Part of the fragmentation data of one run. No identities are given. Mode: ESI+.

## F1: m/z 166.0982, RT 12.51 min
m/z               интенсивность [%]
===================================
80.9482           39
120.0818          8
124.0891          55
125.0903          9
132.0787          10
149.0232          4
166.0988          100

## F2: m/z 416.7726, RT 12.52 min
m/z               интенсивность [%]
===================================
80.9486           100
82.9435           26
90.9779           21
172.1181          12
191.0684          12
208.9006          13
248.8583          14
266.8662          12
312.9383          11
353.9135          13
359.7525          12
369.7776          10
415.1852          20
415.2341          17

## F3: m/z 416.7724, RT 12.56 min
m/z               интенсивность [%]
===================================
80.9482           100
82.9473           11
90.9767           12
132.9828          12
140.9060          13
184.8903          12
190.8988          21
201.0381          11
247.0869          13
277.1465          13
356.1570          15
361.8888          14
414.3252          13
415.1899          20

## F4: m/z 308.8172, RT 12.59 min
m/z               интенсивность [%]
===================================
80.9488           100
82.9458           42
112.0723          11
123.0827          11
125.0306          10
138.9098          37
140.8954          17
171.0815          11
193.1206          9
226.9929          10
235.1336          9
268.3056          26
282.8447          11
307.1521          27

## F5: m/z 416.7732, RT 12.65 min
m/z               интенсивность [%]
===================================
80.9494           100
82.9467           13
184.8876          10
190.9054          39
191.0410          10
191.8990          15
229.0528          12
243.8292          9
248.8568          11
248.9886          13
310.7603          8
414.3289          10
415.1818          8
415.2563          9

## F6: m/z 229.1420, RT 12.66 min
m/z               интенсивность [%]
===================================
90.9824           3
118.9675          4
139.9886          4
162.9972          3
170.9577          2
181.9755          4
182.9005          3
186.9779          8
188.9785          3
189.1109          7
211.1239          5
229.1421          100

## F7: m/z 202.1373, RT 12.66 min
m/z               интенсивность [%]
===================================
82.9394           5
120.0586          100
124.1202          9
134.9980          8
146.0979          9
161.1086          8
161.9712          7
162.0649          9
177.9793          6
178.9465          10
186.0908          9
202.1362          43

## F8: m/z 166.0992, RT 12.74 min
m/z               интенсивность [%]
===================================
80.9471           9
86.0606           10
124.0871          67
125.0692          11
126.0786          10
148.0867          16
149.0903          15
151.0163          12
166.0968          100

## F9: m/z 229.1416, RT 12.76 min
m/z               интенсивность [%]
===================================
145.9559          8
163.9536          8
173.0964          5
184.0239          6
187.9844          5
204.9940          5
229.1417          100

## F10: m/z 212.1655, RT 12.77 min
m/z               интенсивность [%]
===================================
130.0851          58
131.0877          12
151.0995          12
153.1657          9
170.1940          30
173.0930          9
196.1253          7
212.1675          100

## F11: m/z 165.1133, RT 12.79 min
m/z               интенсивность [%]
===================================
80.9498           15
82.9448           3
84.0475           5
115.9682          6
120.0833          3
121.9629          4
123.0933          5
124.0509          3
124.0891          15
125.0833          7
137.9644          5
148.0852          15
165.1150          100

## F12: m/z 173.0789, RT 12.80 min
m/z               интенсивность [%]
===================================
87.9767           10
90.9779           10
151.9405          10
173.0775          100

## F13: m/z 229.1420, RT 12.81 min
m/z               интенсивность [%]
===================================
145.9590          5
146.0622          5
149.0694          5
158.1573          6
158.9515          4
158.9694          6
163.9608          10
169.0791          5
181.1199          5
184.9832          5
190.1045          4
204.9809          5
211.1220          7
229.1400          100

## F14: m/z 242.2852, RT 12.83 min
m/z               интенсивность [%]
===================================
82.9451           97
85.1038           100
135.0926          50
144.1091          91
158.0413          91
175.0321          81
184.1669          44
199.2309          72
201.1133          63
240.2348          66

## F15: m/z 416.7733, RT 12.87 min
m/z               интенсивность [%]
===================================
80.9498           100
124.0468          11
127.1425          12
157.1250          11
190.9080          19
191.0277          17
202.9507          13
248.8691          19
248.9296          12
254.0973          12
317.1071          13
415.1585          19
415.2079          11
415.2522          20

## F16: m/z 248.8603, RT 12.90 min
m/z               интенсивность [%]
===================================
80.9480           42
82.9424           5
124.0864          100
125.0931          13
144.9982          5
148.0889          13
165.1109          12
190.0187          6
190.9704          5
193.0859          6
201.1223          4
230.1445          5
232.9635          6
247.1677          14

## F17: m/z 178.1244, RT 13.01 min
m/z               интенсивность [%]
===================================
119.0508          10
151.1272          8
178.1250          100

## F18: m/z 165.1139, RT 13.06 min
m/z               интенсивность [%]
===================================
80.9489           15
82.9472           12
96.9212           10
107.0591          12
119.9742          11
121.9696          5
123.0610          14
124.0859          26
125.1088          7
148.0914          29
152.1104          11
165.1157          100

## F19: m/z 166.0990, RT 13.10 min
m/z               интенсивность [%]
===================================
80.9498           46
83.0583           16
124.0869          100
138.9838          20
149.0869          16
166.1003          89

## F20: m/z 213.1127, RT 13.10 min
m/z               интенсивность [%]
===================================
84.0818           13
98.1034           9
129.1075          11
130.0881          73
131.0884          9
146.0855          9
151.0604          13
191.0014          9
213.1152          100

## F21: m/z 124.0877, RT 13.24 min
m/z               интенсивность [%]
===================================
123.0530          1
123.0928          15
123.8960          1
123.9646          10
124.0437          1
124.0871          100

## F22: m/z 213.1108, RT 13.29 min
m/z               интенсивность [%]
===================================
84.0807           8
97.0970           6
130.0852          100
130.1370          3
131.0880          12
145.0734          6
156.1056          7
170.1915          13
189.9919          8
195.1344          13
213.1130          50

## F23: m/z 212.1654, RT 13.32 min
m/z               интенсивность [%]
===================================
82.9492           13
97.1030           8
113.9837          9
130.0870          93
166.1243          7
170.1917          40
172.0919          9
173.1132          11
184.0242          7
212.1668          100

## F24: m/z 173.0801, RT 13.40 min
m/z               интенсивность [%]
===================================
133.0759          6
173.0801          100

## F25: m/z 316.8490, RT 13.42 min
m/z               интенсивность [%]
===================================
80.9491           100
82.9454           27
144.0666          10
148.9352          23
150.0735          11
218.8221          15
235.1126          10
250.8823          12
251.0094          13
258.9424          14
260.0513          12
315.1081          16
315.1980          22
315.2434          15

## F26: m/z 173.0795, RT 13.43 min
m/z               интенсивность [%]
===================================
128.1085          13
131.0764          13
148.9701          7
149.9378          14
153.9824          6
156.9950          17
158.9734          12
173.0800          100

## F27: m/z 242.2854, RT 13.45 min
m/z               интенсивность [%]
===================================
90.9676           5
131.9749          4
136.0878          5
172.9863          6
195.1055          5
198.2161          6
226.0991          5
242.2881          100

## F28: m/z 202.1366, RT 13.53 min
m/z               интенсивность [%]
===================================
80.9488           14
82.9440           12
100.0778          10
115.9843          9
120.0585          100
121.0641          6
133.9916          12
135.0051          11
149.9878          13
177.9843          26
186.0684          8
197.9835          15
202.1338          55

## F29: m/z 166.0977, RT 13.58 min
m/z               интенсивность [%]
===================================
80.9476           6
83.0616           11
84.0816           9
124.0866          24
125.0728          17
148.0879          10
166.1000          100

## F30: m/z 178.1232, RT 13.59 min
m/z               интенсивность [%]
===================================
91.0582           10
119.0500          10
123.0956          7
160.0737          8
178.1240          100

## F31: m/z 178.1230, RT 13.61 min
m/z               интенсивность [%]
===================================
117.0922          11
121.0626          6
137.9241          12
149.0863          8
153.9372          5
178.1243          100

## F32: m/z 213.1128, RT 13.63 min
m/z               интенсивность [%]
===================================
97.1052           9
98.1027           6
123.1221          9
129.0466          7
130.0869          100
131.0905          5
145.0421          5
153.1668          14
170.1873          11
171.1917          9
172.9507          6
174.0873          6
198.0910          6
213.1145          74

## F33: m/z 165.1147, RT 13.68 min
m/z               интенсивность [%]
===================================
80.9517           6
107.9632          4
108.0070          3
109.0742          8
124.0873          16
133.9557          3
145.9584          4
148.0886          7
149.0835          5
151.1057          4
165.1150          100

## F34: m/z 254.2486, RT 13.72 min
m/z               интенсивность [%]
===================================
86.1055           9
123.0434          13
125.1312          10
138.9063          13
172.0920          8
184.8882          8
184.9950          14
186.1236          8
197.9426          9
198.0130          8
212.2318          10
213.2426          13
239.1536          8
254.2503          100

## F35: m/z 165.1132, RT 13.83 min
m/z               интенсивность [%]
===================================
80.9505           6
83.0625           7
84.0808           10
96.9189           6
121.0968          11
123.0944          12
124.0885          40
131.9565          5
135.9758          9
145.9576          12
148.0882          21
165.1154          100

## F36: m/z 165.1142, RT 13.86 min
m/z               интенсивность [%]
===================================
80.9466           17
83.0606           15
107.0613          8
124.0871          29
125.0702          7
126.1470          12
148.0872          14
165.1136          100

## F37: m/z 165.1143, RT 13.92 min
m/z               интенсивность [%]
===================================
80.9479           11
83.0628           17
84.0477           14
110.0586          11
124.0887          72
147.9839          13
148.0878          28
149.0836          13
150.1179          13
165.1164          100

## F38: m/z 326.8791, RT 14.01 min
m/z               интенсивность [%]
===================================
80.9476           28
87.9800           11
90.9782           100
135.0034          19
138.9071          12
158.1933          12
158.9655          59
190.9801          11
191.9093          14
228.8901          12
251.9123          12
269.9339          11
325.1869          14
325.3311          11

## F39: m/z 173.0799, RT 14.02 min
m/z               интенсивность [%]
===================================
87.0478           10
133.9748          11
134.0672          5
173.0780          100

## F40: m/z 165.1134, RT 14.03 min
m/z               интенсивность [%]
===================================
80.9490           14
82.9497           15
83.0625           31
98.0593           13
119.9772          9
120.9739          15
121.0811          13
125.0791          14
129.9739          9
131.9647          11
132.0776          11
135.0918          10
148.0873          14
165.1166          100

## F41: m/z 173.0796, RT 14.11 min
m/z               интенсивность [%]
===================================
87.0342           6
115.0546          3
173.0789          100

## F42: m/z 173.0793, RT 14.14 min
m/z               интенсивность [%]
===================================
87.0459           5
87.9787           5
151.9448          7
158.9787          4
173.0802          100

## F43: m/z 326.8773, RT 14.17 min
m/z               интенсивность [%]
===================================
80.9411           18
90.9773           100
124.0903          23
135.0031          20
158.9658          71
189.0613          13
190.8920          18
234.1945          13
242.0378          13
251.9003          12
261.9008          11
268.2677          15
279.9052          26
286.9866          12

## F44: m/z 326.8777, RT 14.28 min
m/z               интенсивность [%]
===================================
80.9497           11
90.9773           100
135.0037          20
158.9638          33
190.8931          10
222.8649          14
228.8973          9
233.8983          17
260.8099          10
267.1183          10
285.1602          9
286.9951          20
310.1028          9
325.0564          11

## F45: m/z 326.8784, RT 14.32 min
m/z               интенсивность [%]
===================================
90.9790           55
135.0044          30
158.9676          100
164.9219          10
179.0931          10
191.0332          12
191.0650          10
211.0961          13
238.8731          10
261.8958          15
282.2758          13
283.3185          10
284.9090          13
325.3272          13

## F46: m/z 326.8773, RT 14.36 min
m/z               интенсивность [%]
===================================
82.9440           13
90.9774           100
101.0595          13
116.9744          19
158.9618          92
185.2065          13
208.0622          15
223.9508          15
233.8985          16
249.1883          13
258.9930          12
279.9093          14
325.1659          16
325.2678          13

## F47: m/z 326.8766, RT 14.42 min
m/z               интенсивность [%]
===================================
80.9463           20
82.9473           13
90.9776           100
132.9953          12
158.9631          31
209.8851          10
216.9223          16
233.9036          19
262.8365          11
267.0659          19
279.8979          15
281.9028          10
325.0235          12
325.3293          16

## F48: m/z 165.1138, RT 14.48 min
m/z               интенсивность [%]
===================================
80.9485           10
83.0592           14
96.9214           6
124.0910          8
147.9609          12
148.0894          15
165.1149          100

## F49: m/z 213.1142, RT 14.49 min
m/z               интенсивность [%]
===================================
82.9438           8
129.0453          6
130.0676          6
130.0882          100
130.9773          9
149.9387          6
170.0956          6
170.1523          6
170.1871          20
171.0824          7
172.0844          8
213.1122          98

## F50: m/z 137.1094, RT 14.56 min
m/z               интенсивность [%]
===================================
80.9485           25
121.0749          4
137.1076          100

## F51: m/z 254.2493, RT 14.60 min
m/z               интенсивность [%]
===================================
80.9534           9
83.0872           10
98.0597           9
111.1198          10
132.0475          8
138.9082          9
154.0864          7
154.1174          10
166.1672          11
172.0875          8
186.8920          10
212.2370          22
213.2459          9
254.2508          100

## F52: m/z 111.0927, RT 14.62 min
m/z               интенсивность [%]
===================================
78.0012           11
88.0066           19
96.0108           11
97.0082           20
97.9948           10
106.0158          24
109.0220          10
111.0929          100

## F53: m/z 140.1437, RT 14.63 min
m/z               интенсивность [%]
===================================
139.0929          20
139.1260          21
139.9901          10
140.0739          9
140.1113          18
140.1233          29
140.1450          100

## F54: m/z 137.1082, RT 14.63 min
m/z               интенсивность [%]
===================================
136.0710          24
136.0887          29
136.1126          43
137.0670          14
137.1089          100

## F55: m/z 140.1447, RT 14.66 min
m/z               интенсивность [%]
===================================
98.0627           9
98.0953           9
99.0955           9
100.0651          6
122.0963          15
140.1429          100

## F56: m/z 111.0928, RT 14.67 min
m/z               интенсивность [%]
===================================
84.9464           5
88.0058           24
96.0090           6
97.0100           22
99.0146           8
105.0138          9
106.0151          23
109.0209          15
111.0918          100

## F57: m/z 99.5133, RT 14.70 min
m/z               интенсивность [%]
===================================
78.9986           9
87.0047           25
87.9824           10
88.0053           18
89.0000           8
96.0090           11
97.0100           100
97.0821           5

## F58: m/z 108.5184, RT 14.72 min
m/z               интенсивность [%]
===================================
86.0096           19
87.0067           29
96.0101           43
97.0084           12
97.9530           6
98.0137           100
99.9492           6
106.0097          10
107.0165          13

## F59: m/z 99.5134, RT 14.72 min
m/z               интенсивность [%]
===================================
74.9389           5
78.9997           6
84.9458           3
87.0053           28
88.0053           78
89.0014           6
90.0057           3
90.9486           7
96.0083           19
97.0101           100
98.0100           9

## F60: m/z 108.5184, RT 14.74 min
m/z               интенсивность [%]
===================================
76.9996           9
86.0077           43
86.0571           9
86.9759           10
87.0056           100
88.0074           11
90.9460           7
95.0114           10
96.0123           30
96.0830           10
97.0117           18
98.0150           40
105.0133          7
107.0174          9

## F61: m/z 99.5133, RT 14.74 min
m/z               интенсивность [%]
===================================
77.9993           4
78.9999           2
87.0042           57
88.0063           21
89.0015           2
90.9486           4
96.0105           53
96.9552           3
97.0104           100
98.0060           12

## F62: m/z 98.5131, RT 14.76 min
m/z               интенсивность [%]
===================================
78.0013           16
83.9991           5
86.0067           16
87.0048           78
88.0056           9
90.9545           5
92.9479           6
93.0075           4
93.9617           5
95.0123           11
95.9878           4
96.0104           100
97.0109           49

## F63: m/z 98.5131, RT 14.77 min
m/z               интенсивность [%]
===================================
77.8781           4
77.9979           12
86.0086           12
87.0053           100
88.0063           11
88.0320           5
89.0030           4
90.9551           6
91.0094           5
95.0109           5
96.0100           59
97.0110           48

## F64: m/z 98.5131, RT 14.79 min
m/z               интенсивность [%]
===================================
78.0006           9
86.0075           12
87.0055           100
88.0063           8
88.0208           2
89.9404           2
90.9502           3
95.0126           9
95.9878           3
96.0107           94
96.1093           3
97.0113           19

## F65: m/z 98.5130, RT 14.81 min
m/z               интенсивность [%]
===================================
77.0033           2
78.0003           7
82.0042           2
86.0078           7
86.9754           3
87.0052           100
87.0265           2
88.0054           2
88.0251           3
90.9473           10
90.9744           2
95.0119           5
96.0101           72
97.0108           3

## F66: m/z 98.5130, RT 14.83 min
m/z               интенсивность [%]
===================================
74.9392           1
78.0000           7
80.0300           1
86.0067           8
87.0049           100
87.1114           2
88.0055           5
89.0048           2
90.0086           1
90.9497           5
95.0123           4
95.9854           1
96.0102           74
97.0101           8

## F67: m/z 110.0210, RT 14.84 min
m/z               интенсивность [%]
===================================
77.0026           2
78.0001           12
86.0086           8
87.0051           100
90.9476           3
95.0120           8
96.0106           58
97.0108           5
98.0143           8
99.0142           27
99.9488           5
105.0153          6
108.0181          3
110.0203          5

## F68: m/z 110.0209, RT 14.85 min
m/z               интенсивность [%]
===================================
77.9999           10
86.0071           10
87.0051           100
90.9477           3
95.0130           5
96.0104           67
97.0091           2
98.0155           9
99.0137           29
99.9488           4
104.0176          1
105.0152          6
108.0206          2
110.0206          6

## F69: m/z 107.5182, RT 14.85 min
m/z               интенсивность [%]
===================================
77.0022           59
86.0066           100
87.0071           68
88.0075           29
88.9525           38
95.0125           84
97.9532           26

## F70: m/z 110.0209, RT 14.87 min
m/z               интенсивность [%]
===================================
78.0001           11
86.0072           12
87.0050           100
88.0063           2
90.9487           2
95.0126           3
96.0104           67
97.0104           4
98.0161           12
99.0144           32
99.9484           6
105.0151          11
108.0203          4
110.0207          4

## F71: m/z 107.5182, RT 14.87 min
m/z               интенсивность [%]
===================================
86.0074           39
95.0132           100
99.0319           39
100.9918          30

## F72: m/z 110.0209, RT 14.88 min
m/z               интенсивность [%]
===================================
77.9994           10
82.9966           2
86.0074           6
87.0053           100
90.9488           4
95.0125           6
96.0104           62
97.0106           3
98.0150           12
99.0141           30
99.9487           7
105.0145          6
108.0206          3
110.0204          3

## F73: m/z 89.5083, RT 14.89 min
m/z               интенсивность [%]
===================================
77.9999           8
86.0075           5
87.0052           100

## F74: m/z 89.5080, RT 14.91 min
m/z               интенсивность [%]
===================================
77.9998           5
82.9985           1
86.0064           7
87.0051           100
88.0078           1

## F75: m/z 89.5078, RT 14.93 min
m/z               интенсивность [%]
===================================
78.0000           9
86.0074           15
87.0054           100
87.0593           1

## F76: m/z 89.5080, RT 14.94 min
m/z               интенсивность [%]
===================================
78.0003           10
82.9980           1
86.0065           6
87.0052           100

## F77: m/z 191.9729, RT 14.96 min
m/z               интенсивность [%]
===================================
90.9488           18
102.9440          26
121.9706          24
122.9670          24
129.9663          16
130.9661          23
132.9617          52
148.9896          18
149.9623          22
150.9677          55
164.9857          100
167.9747          30
168.9498          25
171.9902          21

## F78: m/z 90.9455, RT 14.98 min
m/z               интенсивность [%]
===================================
78.0006           12
81.9391           5
82.0134           1
87.0054           100
87.0983           2
90.9482           20

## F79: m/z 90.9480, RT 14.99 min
m/z               интенсивность [%]
===================================
78.0003           13
81.9397           1
82.9983           2
87.0054           100
88.0247           1
90.9491           17

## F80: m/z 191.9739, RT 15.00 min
m/z               интенсивность [%]
===================================
113.9658          15
121.9661          16
131.9530          13
132.9613          40
134.9771          12
141.9568          15
142.9560          13
148.9889          17
150.9710          35
164.9855          100
165.9849          17
167.9602          16
168.9790          11
173.9900          18

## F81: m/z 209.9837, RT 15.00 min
m/z               интенсивность [%]
===================================
84.9616           100
113.9669          10
126.9724          11
129.9782          9
132.9675          11
149.0174          11
149.9770          9
161.9798          9
168.9744          10
170.9930          9
187.9982          9
188.9338          9
195.8540          10
207.9906          12

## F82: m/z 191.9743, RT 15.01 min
m/z               интенсивность [%]
===================================
90.9499           22
113.9637          20
132.9586          26
134.9786          17
143.9762          17
148.9875          15
149.0146          15
150.9698          41
162.9918          13
164.9851          100
167.9713          22
173.9891          21
176.0090          14
188.9334          14

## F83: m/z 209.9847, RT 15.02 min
m/z               интенсивность [%]
===================================
84.9616           100
89.0594           15
90.9040           15
102.9690          21
109.0645          14
125.9918          23
133.0857          20
143.9986          64
153.9752          15
162.0086          31
183.0665          19
183.9810          15
186.9358          16
191.9765          15

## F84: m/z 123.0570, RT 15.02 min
m/z               интенсивность [%]
===================================
80.0507           10
88.9538           6
90.9499           27
97.9547           5
99.9492           100
100.9491          16
102.9489          5
109.9453          8
111.9678          5
113.9653          61
115.9478          8
116.9736          14
117.9582          27
123.0579          36

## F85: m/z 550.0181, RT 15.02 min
m/z               интенсивность [%]
===================================
115.9640          13
133.9712          10
360.2881          5
517.9908          12
526.5149          8
526.9954          100
527.4986          12
528.5135          5
529.5028          12
536.9921          7
537.5033          10
538.5065          92
539.0012          8
539.4987          7

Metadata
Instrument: maXis
Run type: blank
Title: CalTech murine model autism study
